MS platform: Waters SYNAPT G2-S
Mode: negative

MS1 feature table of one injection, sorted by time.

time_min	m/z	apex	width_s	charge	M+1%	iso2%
3.55	835.299	3.8e2	6	-	-	-
3.55	467.057	3.6e2	4	-	-	-
3.55	499.085	3.3e2	7	-	-	-
3.56	240.124	1.4e3	5	-	-	-
3.56	217.145	7.2e2	5	-	-	-
3.56	316.128	5.6e2	5	-	-	-
3.56	232.874	5.3e2	16	-	-	-
3.56	397.076	5.2e2	9	-	-	-
3.56	259.028	4.0e2	18	-	-	-
3.56	272.065	3.9e2	7	-	-	-
3.56	187.097	3.6e2	10	-	-	-
3.56	345.117	3.5e2	8	-	-	-
3.56	385.147	3.5e2	15	-	-	-
3.56	171.102	3.4e2	5	-	-	-
3.58	242.140	4.8e3	4	-	-	-
3.58	371.078	2.9e3	5	-	-	-
3.58	321.154	2.5e3	7	-	-	-
3.58	545.057	2.1e3	4	1	37	-
3.58	399.164	1.8e3	5	-	-	-
3.58	469.072	1.7e3	4	-	-	-
3.58	567.037	1.5e3	4	-	-	-
3.58	648.229	6.1e2	5	-	-	-
3.58	322.132	3.9e2	27	-	-	-
3.58	278.879	3.1e2	16	-	-	-
3.60	348.147	1.5e3	8	1	26	-
3.60	309.145	1.5e3	3	-	-	-
3.60	231.123	9.0e2	5	-	-	-
3.60	417.210	6.3e2	16	-	-	-
3.60	323.059	6.1e2	20	-	-	-
3.60	392.182	5.6e2	5	-	-	-
3.60	269.177	4.2e2	6	-	-	-
3.60	259.119	3.5e2	9	-	-	-
3.60	251.096	3.0e2	25	-	-	-
3.60	217.108	3.0e2	15	-	-	-
3.62	413.143	2.4e3	5	-	-	-
3.62	180.912	9.2e2	11	-	-	-
3.62	713.131	7.3e2	3	-	-	-
3.62	266.107	5.8e2	4	-	-	-
3.62	188.010	4.0e2	19	-	-	-
3.62	250.075	3.4e2	6	-	-	-
